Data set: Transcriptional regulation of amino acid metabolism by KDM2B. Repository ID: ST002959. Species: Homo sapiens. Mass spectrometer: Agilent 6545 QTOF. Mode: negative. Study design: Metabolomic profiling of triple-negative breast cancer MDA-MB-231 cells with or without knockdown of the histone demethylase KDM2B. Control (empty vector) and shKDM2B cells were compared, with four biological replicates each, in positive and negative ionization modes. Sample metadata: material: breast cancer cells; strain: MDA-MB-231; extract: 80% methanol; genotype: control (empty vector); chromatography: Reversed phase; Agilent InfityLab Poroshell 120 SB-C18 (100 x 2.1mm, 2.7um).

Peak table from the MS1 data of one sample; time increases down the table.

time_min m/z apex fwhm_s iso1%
15.35 483.0081 5.2e4 78 -
15.35 629.0246 4.8e4 21 -
15.35 565.0122 4.7e4 25 -
15.37 409.1083 6.9e4 4 -
15.37 679.0605 4.0e4 7 -
15.39 498.2908 4.7e4 5 -
15.39 751.0187 4.5e4 36 -
15.39 647.0138 4.4e4 22 -
15.39 501.0364 4.3e4 15 -
15.39 613.0315 4.1e4 10 -
15.40 761.0270 4.6e4 7 -
15.40 713.0228 3.9e4 47 -
15.40 453.0175 3.8e4 5 -
15.40 475.0207 3.8e4 7 -
15.41 499.0210 3.9e4 6 -
15.41 661.0329 3.7e4 7 -
15.42 146.0110 3.7e4 9 -
15.43 467.0146 4.0e4 11 -
15.44 341.1791 2.2e5 6 23
15.47 250.0570 1.8e5 146 -
15.47 448.3074 1.3e5 4 29
15.47 761.0617 3.6e4 9 -
15.47 559.0029 3.6e4 6 -
15.48 267.1601 7.2e4 3 -
15.48 287.2234 5.0e4 5 -
15.48 385.0109 4.3e4 17 -
15.49 417.0178 4.1e4 6 -
15.49 539.0145 3.8e4 15 -
15.50 418.9963 4.1e4 6 -
15.50 615.0073 3.8e4 15 -
15.51 488.9988 3.9e4 31 -
15.51 502.9963 3.8e4 4 -
15.52 262.1817 5.3e4 5 -
15.53 305.1870 1.4e5 4 21
15.54 453.2868 2.2e5 4 28
15.54 441.0983 1.9e5 5 29
15.54 407.2812 9.8e4 4 23
15.55 206.0495 9.8e4 165 -
15.55 453.0989 9.2e4 5 30
15.55 529.0111 4.4e4 8 -
15.56 255.2330 6.3e4 18 -
15.57 256.1920 3.6e4 4 -
15.58 215.1649 5.6e4 5 -
15.58 293.1796 5.9e4 5 -
15.58 797.0436 3.8e4 65 -
15.60 729.0193 3.6e4 9 -
15.60 545.0239 3.7e4 7 -
15.61 583.0408 4.6e4 16 -
15.61 547.0206 3.8e4 3 -
15.61 499.0027 3.6e4 10 -
15.62 419.0324 4.7e4 27 -
15.63 409.0940 5.3e4 3 -
15.64 363.0883 3.5e5 4 21
15.64 467.0145 3.8e4 18 -
15.64 393.0181 3.6e4 210 -
15.65 315.2545 1.2e5 5 22
15.65 543.0080 3.8e4 21 -
15.67 146.0110 3.7e4 14 -
15.68 341.1641 2.9e5 4 17
15.68 234.1861 6.7e4 5 -
15.68 368.1826 4.2e4 4 -
15.69 313.2387 1.5e5 6 22
15.69 357.2285 4.1e4 3 -
15.71 287.2233 2.6e5 7 17
15.73 363.0721 4.0e4 49 -
15.74 207.0460 1.1e5 260 -
15.74 283.1374 3.6e4 12 -
15.76 783.0263 3.9e4 41 -
15.76 584.9980 3.6e4 8 -
15.77 257.2122 7.2e4 5 -
15.78 311.2233 5.2e4 6 -
15.79 459.0647 1.5e5 4 28
15.79 273.1273 4.7e4 15 -
15.79 729.0190 3.8e4 10 -
15.80 325.1482 3.6e4 5 -
15.81 229.1804 2.4e5 4 14
15.85 160.9754 4.4e4 30 -
15.85 470.0878 1.5e5 4 -
15.85 286.9967 4.1e4 25 -
15.86 235.1701 1.8e5 4 17
15.86 251.9687 4.3e4 64 -
15.86 348.1844 4.3e4 3 -
15.87 349.1801 5.4e4 4 -
15.87 343.2130 4.4e4 6 -
15.88 291.1601 2.4e5 6 26
15.93 241.1810 8.1e4 4 -
15.96 273.1272 3.9e4 6 -
15.97 315.2537 2.2e5 5 22
15.99 451.0024 3.8e4 3 -
15.99 415.1424 3.7e4 4 -
16.00 329.2337 5.8e4 11 -
16.01 327.2175 5.2e4 5 -
16.01 499.0026 3.7e4 7 -
16.04 291.1601 2.8e5 5 21
16.04 545.1236 3.7e4 6 -
16.05 333.1352 1.1e5 3 -
16.05 371.1721 5.9e4 4 -
16.06 371.0148 3.8e4 23 -
16.07 206.0496 9.5e4 11 -
16.07 313.2385 7.8e4 14 27
16.08 307.1586 1.4e5 6 -
16.08 206.0164 9.7e4 7 -
16.11 439.1190 1.9e5 5 30
16.11 311.2233 6.8e4 7 28
16.11 355.1955 4.2e4 5 -
16.13 161.0231 4.3e4 3 -
16.14 291.0072 1.4e5 20 -
16.15 381.0185 4.4e4 57 -
16.18 371.2437 6.8e4 4 -
16.19 317.1870 1.1e5 4 16
16.19 229.1805 5.3e4 4 -
16.19 348.0596 4.4e4 156 -
16.19 451.0025 4.0e4 23 -
16.21 291.1602 8.7e4 4 -
16.21 313.1578 7.4e4 11 -
16.22 415.3188 3.2e5 4 25
16.23 287.2232 1.5e5 6 18
16.23 238.0366 4.2e4 8 -
16.23 146.0303 3.8e4 11 -
16.24 427.0982 1.9e5 4 28
16.24 160.9753 4.9e4 45 -
16.24 473.1043 4.6e4 4 -
16.25 291.0658 1.7e5 8 -
16.25 451.0383 4.5e4 11 -
16.26 273.1272 3.8e4 2 -
16.27 206.0494 1.0e5 11 -
16.28 163.0387 9.4e4 82 -
16.32 269.2126 1.8e5 5 19
16.32 397.1387 1.0e5 7 21
16.32 517.1286 6.4e4 6 31
16.32 449.0059 4.0e4 15 -
16.33 512.2996 2.1e5 4 31
16.35 247.0281 2.4e5 211 -
16.38 305.1758 6.7e4 5 21
16.41 201.0219 5.5e4 137 -
16.41 385.0111 3.7e4 41 -
16.42 391.2524 4.0e4 14 -
16.44 271.2276 2.2e5 4 -
16.46 463.0224 4.1e4 97 -
16.48 311.2233 1.4e5 4 23
16.49 269.2126 3.2e5 4 16
16.49 315.2177 6.4e4 2 -
16.50 451.0383 4.5e4 12 -
16.51 255.1963 9.3e4 3 -
16.51 305.1869 5.3e4 81 -
16.51 451.0024 4.2e4 16 -
16.52 247.0281 2.3e5 3 -
16.52 483.1087 7.1e4 3 35
16.52 283.2277 4.7e4 6 -
16.53 299.2226 2.3e5 4 14
16.53 257.0057 3.6e4 74 -
16.54 418.9964 4.0e4 4 -
16.54 416.3387 3.7e4 3 -
16.55 437.2917 7.0e4 4 29
16.57 279.1636 8.0e4 7 -
16.57 146.0302 4.3e4 15 -
16.58 512.2996 2.0e5 5 25
16.59 271.2276 2.4e5 4 23
16.59 163.0387 9.1e4 10 -
16.61 206.0493 1.1e5 9 -
16.61 291.0069 1.6e5 5 -
16.61 403.0210 3.8e4 47 -
16.62 503.1310 5.2e4 6 41
16.65 449.0059 3.8e4 8 -
16.66 247.0280 2.4e5 10 -
16.66 371.2437 4.6e4 8 -
16.68 257.1759 7.1e4 4 -
16.68 588.2974 4.0e4 6 -
16.69 288.0770 5.3e4 4 -
16.73 243.1963 1.3e5 5 17
16.73 129.0198 4.9e4 6 -
16.74 269.2126 3.3e5 4 23
16.74 538.3156 9.3e4 9 26
16.75 136.9902 1.2e5 4 -
16.77 271.2276 2.7e5 5 18
16.77 206.0493 9.3e4 3 -
16.77 313.2384 4.8e4 16 -
16.78 315.2537 1.8e5 6 20
16.78 285.2437 5.9e4 6 -
16.79 321.1744 6.9e4 6 -
16.84 163.0387 8.3e4 7 -
16.86 416.3386 5.8e4 4 -
16.86 417.0002 3.9e4 15 -
16.86 413.0247 3.8e4 60 -
16.88 163.0047 7.6e4 11 -
16.90 291.0658 1.7e5 38 -
16.90 538.3157 9.2e4 9 34
16.90 129.0198 4.9e4 7 -
16.94 451.0026 4.0e4 4 -
16.94 397.0300 3.6e4 22 -
16.95 343.2492 4.1e4 8 -
16.95 417.0174 3.8e4 4 -
16.96 129.0545 4.4e4 5 -
16.96 423.3268 3.7e4 6 44
16.97 313.2383 2.0e5 2 24
16.97 500.2784 1.2e5 4 33
16.98 297.2432 3.4e5 7 22
16.99 188.9323 1.1e5 366 -
16.99 588.3309 7.6e4 4 31
16.99 321.2101 3.6e4 6 -
17.02 313.1644 1.7e5 10 -
17.02 379.1567 8.0e4 15 28
17.02 315.2178 5.0e4 3 -
17.02 451.0025 4.1e4 5 -
17.03 397.2270 2.1e5 5 23
17.03 449.0061 4.2e4 9 -
17.08 160.9753 3.8e4 5 -
17.11 163.0387 8.5e4 14 -
17.11 419.0323 5.3e4 75 -
17.14 315.2536 1.1e5 8 21
17.15 103.9187 4.8e4 6 -
17.15 377.2731 3.6e4 13 -
17.16 421.2264 1.2e5 5 27
17.16 441.2522 9.5e4 6 33
17.16 349.0128 4.4e4 4 -
17.16 277.1920 4.0e4 68 -
17.17 443.3497 1.3e5 4 27
17.17 467.0144 4.5e4 52 -
17.17 449.0241 3.8e4 5 -
17.20 163.0387 8.7e4 3 -
17.20 160.9753 4.3e4 9 -
17.20 207.0458 8.5e4 17 -
17.21 257.2122 1.8e5 5 16
17.21 349.0558 5.0e4 16 -
17.21 445.0116 3.9e4 20 -
17.22 465.2894 1.0e5 5 24
17.22 313.2383 5.5e4 10 -
17.22 285.2437 4.0e4 4 -
17.22 111.0185 3.9e4 31 -
17.27 323.1902 1.4e5 5 23
17.27 415.0208 5.4e4 111 -
17.27 485.2789 4.1e4 5 -
17.27 417.0170 3.8e4 5 -
17.27 467.3048 4.6e4 5 33
17.28 451.0386 3.9e4 9 -
17.29 161.0232 4.2e4 10 -
17.31 540.3318 1.6e5 5 26
17.31 129.0546 4.2e4 5 -
17.32 163.0387 7.2e4 4 -
17.32 529.0313 3.7e4 64 -
17.33 383.3172 4.0e4 6 -
17.35 317.2337 8.1e4 3 -
17.36 339.2151 7.3e4 3 23
17.37 327.2538 8.7e4 4 22
17.39 163.0047 7.6e4 5 -
17.39 160.9753 4.0e4 5 -
17.39 429.2854 3.6e4 5 -
17.42 103.9187 4.9e4 5 -
17.44 297.2430 2.1e5 4 22
17.44 547.0209 3.7e4 129 -
17.44 361.1668 3.6e4 6 -
17.45 343.2492 3.6e4 4 -
17.46 452.2794 4.6e4 4 -
17.46 522.2841 4.3e4 4 -
17.46 475.0210 3.8e4 107 -
17.47 299.2594 1.5e5 5 30
17.47 283.2277 9.4e4 4 15
17.47 191.9317 5.3e4 295 -
17.48 451.3071 7.9e4 3 -
17.49 335.1894 6.2e4 5 -
17.49 451.0385 4.8e4 6 -
17.51 427.0207 3.7e4 31 -
17.53 540.3311 2.9e5 4 29
17.53 102.9474 1.4e5 310 -
17.54 566.3457 1.1e5 4 32
17.56 367.2163 9.7e4 5 -
17.56 207.0458 7.9e4 12 -
17.59 349.0125 4.8e4 13 -
17.59 161.0230 4.4e4 11 -
17.60 433.3339 4.2e4 9 35
17.61 312.2544 7.5e4 3 -
17.61 551.0328 4.0e4 103 -
17.63 285.2071 1.2e5 4 18
17.64 299.2595 1.8e5 5 20
17.64 403.0206 3.8e4 6 -
17.65 297.2430 2.5e5 5 19
17.65 343.2491 4.5e4 11 -
17.66 478.2937 7.8e4 4 24
17.66 571.4187 4.9e4 24 -
17.66 449.0060 4.3e4 7 -
17.66 228.9897 4.2e4 115 -
17.67 393.1717 7.1e4 12 23
17.67 200.9970 3.8e4 8 -
17.68 371.0149 4.8e4 127 -
17.68 451.0381 4.7e4 12 -
17.71 160.9753 4.4e4 7 -
17.71 417.0004 4.3e4 24 -
17.71 411.2426 3.7e4 7 34
17.74 582.5301 2.1e5 24 -
17.74 566.3456 1.0e5 5 36
17.74 397.0299 4.6e4 53 -
17.74 497.0246 4.5e4 124 -
17.75 341.2701 8.4e4 4 33
17.75 253.0102 3.7e4 95 -
17.76 207.0173 8.1e4 13 -
17.76 215.0417 3.6e4 11 -
17.77 419.0324 6.2e4 48 -
17.78 571.4971 6.7e4 12 -
17.78 110.9838 4.0e4 12 -
17.79 473.0044 5.5e4 117 -
17.79 583.5326 4.4e4 24 -
17.79 201.0220 3.7e4 2 -
17.82 429.0359 3.7e4 30 -
17.83 419.3013 5.9e4 4 -
17.83 200.9970 3.9e4 3 -
17.86 435.2111 1.5e5 9 24
17.86 451.0384 5.3e4 20 -
17.88 303.0076 5.2e4 20 -
17.88 449.0240 3.7e4 9 -
17.89 207.0173 8.0e4 9 -
17.89 553.4947 6.5e4 13 -
17.89 161.0231 4.5e4 4 -
17.91 495.0284 3.6e4 57 -
17.91 116.9987 1.4e5 7 -
17.91 307.1946 4.5e4 8 -
17.91 479.0331 4.2e4 59 -
17.91 445.0310 3.9e4 42 -
17.91 499.0211 3.6e4 36 -
17.93 173.0270 8.3e4 3 -
17.94 200.9972 3.6e4 4 -
17.95 343.2492 4.4e4 8 -
17.95 207.8360 3.6e4 38 -
17.96 417.3415 1.4e5 79 -
17.96 205.8392 4.3e4 27 -
17.97 550.4038 2.1e5 62 -
17.97 385.3145 1.1e5 42 -
17.97 363.0279 4.3e4 39 -
17.98 337.2051 3.1e5 6 19
17.98 417.0001 4.5e4 12 -
17.98 631.4402 3.8e4 49 -
17.98 349.2051 3.7e4 6 -
18.00 403.0019 3.9e4 8 -
18.01 199.8043 1.1e5 56 -
18.02 207.0457 6.8e4 5 -
18.02 367.2646 5.6e4 4 -
18.02 115.0134 3.7e4 31 -
18.03 537.3861 1.3e5 58 -
18.03 489.3621 1.2e5 34 39
18.03 391.2525 1.1e5 44 -
18.03 469.0289 6.8e4 137 -
18.03 615.4262 4.6e4 57 -
18.03 509.3337 4.1e4 66 -
18.03 467.0143 4.0e4 22 -
18.03 200.9971 4.0e4 6 -
18.04 399.2755 1.7e5 5 24
18.04 495.3184 5.2e4 79 -
18.04 269.2124 3.8e4 18 -
18.05 458.3755 3.2e5 45 -
18.05 110.9838 4.0e4 22 -
18.05 395.0141 3.6e4 33 -
18.07 431.3193 8.2e4 105 -
18.07 265.1481 4.0e4 6 -
18.08 197.8070 2.3e5 60 -
18.08 285.2436 2.3e5 4 21
18.08 195.8100 1.8e5 69 -
18.08 164.8350 1.5e5 135 -
18.08 221.8511 7.9e4 10 -
18.08 525.3573 6.9e4 48 36
18.08 223.8484 6.2e4 60 -
18.08 551.4023 5.5e4 54 -
18.08 613.3644 5.0e4 8 -
18.08 538.3854 4.8e4 49 -
18.08 229.8817 4.2e4 132 -
18.08 341.2702 3.9e4 6 -
18.10 483.0081 5.3e4 127 -
18.11 207.0174 7.1e4 9 -
18.11 435.0075 4.4e4 121 -
18.11 418.3443 4.6e4 66 -
18.11 449.0240 3.8e4 10 -
18.12 357.2647 5.7e4 5 -
18.12 459.3787 4.5e4 37 -
18.14 570.4230 5.4e4 53 -
18.14 355.2859 5.1e4 4 -
18.14 627.3785 4.8e4 44 -
18.14 449.0062 4.8e4 10 -
18.16 403.0210 3.8e4 13 -
18.19 207.0457 7.0e4 5 -
18.19 451.0027 4.4e4 3 -
18.20 327.2539 9.6e4 3 21
18.20 401.3096 6.4e4 66 -
18.20 429.0360 4.1e4 38 -
18.20 629.4443 3.7e4 41 -
18.22 419.0324 6.2e4 15 -
18.22 349.0124 5.9e4 38 -
18.22 367.2462 5.2e4 4 -
18.22 501.0366 4.5e4 112 -
18.22 630.4419 4.5e4 44 -
18.23 399.0091 6.6e4 98 -
18.23 345.2652 6.0e4 3 -
18.23 495.0284 4.0e4 34 -
18.24 451.0383 5.7e4 7 -
18.24 656.4388 4.0e4 40 -
18.25 500.4187 4.1e4 10 -
18.26 170.8697 7.2e4 85 -
18.26 614.4296 5.9e4 31 -
18.26 585.4351 5.4e4 43 -
18.26 193.8568 5.0e4 9 -
18.26 584.4387 4.4e4 15 -
18.27 501.4148 1.5e5 27 42
18.27 337.0289 9.3e4 157 -
